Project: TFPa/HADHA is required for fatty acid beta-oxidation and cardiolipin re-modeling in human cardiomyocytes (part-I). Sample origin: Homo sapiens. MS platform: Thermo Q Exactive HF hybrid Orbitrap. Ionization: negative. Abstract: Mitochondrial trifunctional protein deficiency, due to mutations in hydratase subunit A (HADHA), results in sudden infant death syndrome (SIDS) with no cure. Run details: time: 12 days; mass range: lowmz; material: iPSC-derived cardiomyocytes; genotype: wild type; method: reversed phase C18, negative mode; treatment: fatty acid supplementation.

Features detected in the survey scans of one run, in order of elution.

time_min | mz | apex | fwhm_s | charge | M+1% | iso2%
1.28 | 444.3332 | 2.0e5 | 4 | 1 | 30 | -
1.28 | 212.1001 | 1.4e5 | 8 | - | - | -
1.32 | 299.2017 | 2.6e5 | 4 | 1 | 13 | -
1.32 | 127.0001 | 7.7e5 | 14 | - | - | -
1.32 | 132.0192 | 5.1e5 | 5 | - | - | -
1.33 | 557.3215 | 1.2e5 | 3 | - | - | -
1.34 | 540.3311 | 7.9e5 | 4 | 1 | 32 | 3
1.34 | 599.3208 | 7.6e5 | 5 | 1 | 27 | 7
1.34 | 301.2173 | 3.9e5 | 4 | - | - | -
1.34 | 530.3023 | 2.4e5 | 3 | 1 | 29 | -
1.35 | 118.0399 | 5.1e5 | 5 | - | - | -
1.35 | 116.9332 | 2.0e5 | 7 | - | - | -
1.36 | 212.0161 | 6.1e5 | 5 | - | - | -
1.36 | 452.2786 | 2.0e5 | 4 | - | - | -
1.37 | 115.9195 | 5.4e5 | 5 | - | - | -
1.37 | 580.3623 | 2.4e5 | 4 | 1 | 38 | -
1.37 | 187.0968 | 1.3e5 | 4 | - | - | -
1.37 | 266.1790 | 1.2e5 | 5 | - | - | -
1.37 | 299.2591 | 1.2e5 | 6 | - | - | -
1.38 | 524.2999 | 1.9e5 | 7 | - | - | -
1.38 | 116.9332 | 1.8e5 | 2 | - | - | -
1.38 | 478.2941 | 1.3e5 | 4 | - | - | -
1.41 | 212.1328 | 6.3e5 | 3 | 1 | 11 | -
1.42 | 361.1874 | 1.9e5 | 4 | 1 | 12 | -
1.42 | 301.1662 | 1.4e5 | 3 | - | - | -
1.43 | 484.3647 | 6.9e5 | 4 | 1 | 25 | -
1.43 | 470.3488 | 2.8e5 | 3 | 1 | 21 | -
1.43 | 311.2017 | 2.1e5 | 4 | - | - | -
1.43 | 528.3097 | 1.4e5 | 3 | 1 | 45 | -
1.44 | 431.1928 | 1.5e5 | 3 | - | - | -
1.44 | 132.0192 | 5.0e5 | 14 | - | - | -
1.46 | 212.0933 | 2.3e5 | 28 | - | - | -
1.46 | 186.1129 | 2.7e5 | 3 | - | - | -
1.46 | 143.9903 | 1.8e5 | 17 | - | - | -
1.47 | 119.9458 | 4.4e5 | 14 | - | - | -
1.47 | 171.1018 | 2.7e5 | 5 | - | - | -
1.47 | 121.9429 | 1.5e5 | 17 | - | - | -
1.47 | 181.0086 | 1.3e5 | 17 | - | - | -
1.48 | 301.1597 | 9.1e5 | 4 | 1 | 23 | -
1.48 | 212.1336 | 5.6e5 | 2 | - | - | -
1.48 | 580.3625 | 4.1e5 | 3 | 1 | 30 | -
1.48 | 489.2599 | 4.0e5 | 7 | 1 | 36 | -
1.48 | 389.1256 | 1.5e5 | 5 | - | - | -
1.49 | 222.9363 | 1.2e5 | 18 | - | - | -
1.50 | 342.2472 | 1.6e5 | 5 | - | - | -
1.51 | 212.1295 | 6.6e5 | 8 | - | - | -
1.51 | 568.3626 | 5.3e5 | 4 | 1 | 32 | -
1.51 | 478.2940 | 2.6e5 | 4 | 1 | 28 | -
1.51 | 554.3468 | 1.6e5 | 4 | - | - | -
1.51 | 140.9999 | 4.0e5 | 3 | - | - | -
1.53 | 134.8935 | 6.9e5 | 12 | - | - | -
1.53 | 538.3517 | 1.7e5 | 3 | - | - | -
1.54 | 115.9195 | 5.6e5 | 10 | - | - | -
1.54 | 327.2329 | 2.7e5 | 4 | 1 | 27 | -
1.55 | 116.9713 | 2.4e5 | 26 | - | - | -
1.57 | 212.1334 | 5.8e5 | 5 | - | - | -
1.57 | 116.9332 | 1.2e5 | 3 | - | - | -
1.57 | 127.0001 | 7.2e5 | 5 | - | - | -
1.57 | 339.2328 | 3.9e5 | 4 | 1 | 23 | -
1.57 | 186.1129 | 2.9e5 | 3 | - | - | -
1.57 | 243.9531 | 2.0e5 | 18 | - | - | -
1.57 | 169.0511 | 1.2e5 | 2 | - | - | -
1.58 | 116.0242 | 2.6e5 | 71 | - | - | -
1.60 | 212.0143 | 4.0e5 | 3 | - | - | -
1.60 | 246.9811 | 1.8e5 | 19 | - | - | -
1.61 | 127.0001 | 7.1e5 | 2 | - | - | -
1.61 | 506.2890 | 1.8e5 | 4 | 1 | 41 | -
1.61 | 211.2259 | 1.2e5 | 10 | - | - | -
1.63 | 116.9273 | 1.1e6 | 2 | - | - | -
1.63 | 212.0204 | 5.7e5 | 6 | 1 | 12 | -
1.63 | 556.3048 | 3.7e5 | 3 | 1 | 41 | -
1.63 | 212.0557 | 2.3e5 | 20 | - | - | -
1.64 | 212.0169 | 7.1e5 | 13 | 1 | 9 | -
1.65 | 212.0151 | 4.3e5 | 1 | - | - | -
1.65 | 122.0348 | 2.8e5 | 46 | - | - | -
1.65 | 626.3213 | 1.5e5 | 4 | - | - | -
1.65 | 117.0446 | 1.4e5 | 82 | - | - | -
1.66 | 636.3502 | 2.9e5 | 4 | 1 | 30 | -
1.66 | 505.2553 | 2.7e5 | 4 | - | - | -
1.66 | 494.3251 | 2.4e5 | 4 | 1 | 36 | -
1.66 | 570.3417 | 2.3e5 | 4 | - | - | -
1.66 | 650.3657 | 2.1e5 | 4 | - | - | -
1.66 | 652.3452 | 1.6e5 | 4 | 1 | 50 | -
1.66 | 208.3520 | 1.2e5 | 4 | - | - | -
1.67 | 544.3182 | 5.8e5 | 4 | 1 | 28 | 41
1.67 | 132.0192 | 5.5e5 | 5 | 1 | 6 | -
1.67 | 130.0399 | 4.4e5 | 15 | - | - | -
1.67 | 571.3377 | 3.2e5 | 4 | 1 | 29 | -
1.67 | 171.0667 | 1.6e5 | 51 | - | - | -
1.67 | 105.0446 | 1.6e5 | 57 | - | - | -
1.67 | 116.9332 | 1.4e5 | 7 | - | - | -
1.67 | 215.8952 | 1.3e5 | 9 | - | - | -
1.67 | 133.0508 | 1.2e5 | 14 | - | - | -
1.68 | 489.2780 | 1.7e5 | 4 | - | - | -
1.69 | 118.0398 | 4.9e5 | 19 | - | - | -
1.69 | 116.0241 | 1.9e5 | 2 | - | - | -
1.71 | 212.9271 | 1.7e5 | 3 | - | - | -
1.72 | 211.2286 | 1.7e5 | 5 | - | - | -
1.72 | 462.2994 | 7.9e5 | 5 | 1 | 24 | -
1.72 | 208.3553 | 1.2e5 | 3 | - | - | -
1.72 | 371.2201 | 1.2e5 | 4 | - | - | -
1.73 | 106.0398 | 5.3e5 | 20 | - | - | -
1.73 | 132.0192 | 4.8e5 | 5 | - | - | -
1.73 | 385.2360 | 2.4e5 | 4 | 1 | 14 | -
1.73 | 431.1929 | 1.5e5 | 6 | 1 | 20 | -
1.73 | 283.9689 | 1.2e5 | 4 | - | - | -
1.75 | 119.9458 | 4.7e5 | 5 | - | - | -
1.76 | 212.1276 | 3.6e5 | 3 | - | - | -
1.80 | 222.9364 | 1.5e5 | 5 | - | - | -
1.80 | 198.0587 | 1.3e5 | 28 | - | - | -
1.83 | 212.1336 | 6.2e5 | 6 | - | - | -
1.83 | 115.9195 | 8.7e5 | 11 | - | - | -
1.83 | 132.0192 | 5.6e5 | 4 | - | - | -
1.84 | 127.0001 | 8.0e5 | 8 | - | - | -
1.84 | 158.9381 | 2.2e5 | 5 | - | - | -
1.84 | 344.1354 | 1.8e5 | 6 | - | - | -
1.84 | 276.8745 | 1.6e5 | 4 | - | - | -
1.84 | 347.2204 | 1.2e5 | 3 | - | - | -
1.85 | 361.2363 | 2.8e5 | 3 | 1 | 24 | -
1.85 | 245.1908 | 1.9e5 | 3 | - | - | -
1.85 | 325.2387 | 1.7e5 | 3 | - | - | -
1.85 | 328.9842 | 1.3e5 | 11 | - | - | -
1.86 | 115.9195 | 9.7e5 | 3 | - | - | -
1.86 | 338.2703 | 5.1e5 | 3 | 1 | 23 | -
1.86 | 491.3598 | 1.2e5 | 5 | 1 | 27 | -
1.87 | 134.8935 | 9.0e5 | 25 | - | - | -
1.87 | 130.0399 | 4.2e5 | 13 | 1 | 8 | -
1.87 | 136.8905 | 3.1e5 | 10 | - | - | -
1.87 | 143.9903 | 2.0e5 | 20 | - | - | -
1.87 | 142.0400 | 2.0e5 | 27 | - | - | -
1.87 | 449.3126 | 1.7e5 | 4 | - | - | -
1.87 | 345.0155 | 1.3e5 | 5 | - | - | -
1.88 | 118.0399 | 5.3e5 | 5 | - | - | -
1.88 | 116.0242 | 2.6e5 | 43 | - | - | -
1.89 | 212.1342 | 4.6e5 | 2 | - | - | -
1.89 | 439.2971 | 1.2e5 | 4 | - | - | -
1.91 | 413.2466 | 4.1e5 | 4 | 1 | 25 | 32
1.91 | 329.2487 | 1.2e6 | 4 | 1 | 23 | -
1.91 | 132.0192 | 5.0e5 | 8 | - | - | -
1.92 | 239.0594 | 3.4e5 | 5 | - | - | -
1.94 | 304.9399 | 1.2e5 | 23 | - | - | -
1.95 | 212.1295 | 6.7e5 | 2 | - | - | -
1.95 | 486.3803 | 2.2e5 | 4 | 1 | 27 | -
1.95 | 212.0967 | 1.2e5 | 16 | - | - | -
1.97 | 413.2911 | 5.5e5 | 4 | 1 | 23 | -
1.97 | 181.0086 | 1.3e5 | 30 | - | - | -
1.97 | 141.0000 | 4.4e5 | 32 | - | - | -
1.97 | 399.2753 | 2.4e5 | 3 | 1 | 31 | -
1.99 | 212.0149 | 5.2e5 | 5 | - | - | -
2.00 | 267.2330 | 1.7e5 | 6 | - | - | -
2.00 | 127.0001 | 8.7e5 | 8 | - | - | -
2.00 | 132.0192 | 5.7e5 | 11 | 1 | 6 | -
2.03 | 358.2964 | 1.2e5 | 4 | - | - | -
2.05 | 118.0398 | 5.2e5 | 8 | - | - | -
2.05 | 122.0348 | 2.5e5 | 9 | - | - | -
2.06 | 568.3624 | 6.7e5 | 4 | 1 | 28 | -
2.06 | 558.3330 | 2.0e5 | 3 | 1 | 40 | 44
2.06 | 463.3069 | 1.4e5 | 4 | 1 | 26 | -
2.07 | 212.9264 | 1.3e5 | 3 | - | - | -
2.07 | 211.2273 | 1.3e5 | 3 | - | - | -
2.08 | 212.1321 | 6.6e5 | 5 | - | - | -
2.08 | 413.2912 | 2.2e5 | 4 | 1 | 14 | -
2.10 | 480.3097 | 1.1e6 | 4 | 1 | 27 | -
2.10 | 212.0523 | 1.2e5 | 12 | - | - | -
2.11 | 212.0144 | 3.7e5 | 5 | - | - | -
2.11 | 212.9244 | 1.5e5 | 2 | - | - | -
2.11 | 211.2300 | 1.5e5 | 5 | - | - | -
2.14 | 211.2271 | 1.5e5 | 2 | - | - | -
2.14 | 212.9269 | 1.5e5 | 2 | - | - | -
2.14 | 208.3507 | 1.2e5 | 6 | - | - | -
2.14 | 215.8953 | 1.2e5 | 3 | - | - | -
2.15 | 127.0001 | 8.0e5 | 3 | - | - | -
2.15 | 141.0000 | 5.0e5 | 9 | - | - | -
2.15 | 118.9683 | 1.2e5 | 9 | - | - | -
2.16 | 134.8935 | 5.4e5 | 3 | - | - | -
2.16 | 119.9458 | 4.8e5 | 21 | - | - | -
2.17 | 143.9903 | 2.2e5 | 10 | - | - | -
2.17 | 212.1296 | 7.3e5 | 14 | 1 | 9 | -
2.18 | 243.9531 | 2.6e5 | 31 | - | - | -
2.20 | 142.0400 | 2.2e5 | 29 | - | - | -
2.20 | 156.0557 | 1.9e5 | 40 | - | - | -
2.20 | 393.2953 | 1.6e5 | 12 | - | - | -
2.20 | 214.1441 | 1.9e5 | 3 | - | - | -
2.20 | 325.2171 | 1.4e5 | 2 | - | - | -
2.20 | 212.0966 | 1.2e5 | 6 | - | - | -
2.21 | 134.8935 | 8.4e5 | 3 | - | - | -
2.21 | 132.0192 | 5.5e5 | 10 | - | - | -
2.21 | 120.0555 | 5.2e5 | 46 | - | - | -
2.21 | 130.0399 | 4.2e5 | 14 | - | - | -
2.21 | 276.8745 | 3.8e5 | 2 | - | - | -
2.21 | 122.0348 | 3.2e5 | 6 | - | - | -
2.21 | 368.2469 | 2.8e5 | 3 | - | - | -
2.21 | 449.3121 | 2.6e5 | 2 | - | - | -
2.21 | 491.3594 | 2.1e5 | 5 | - | - | -
2.21 | 393.2846 | 1.8e5 | 9 | - | - | -
2.21 | 118.9234 | 1.7e5 | 3 | - | - | -
2.21 | 419.3198 | 1.5e5 | 2 | - | - | -
2.21 | 326.2394 | 1.5e5 | 3 | - | - | -
2.21 | 302.0886 | 1.3e5 | 3 | - | - | -
2.22 | 340.2548 | 6.3e5 | 3 | - | - | -
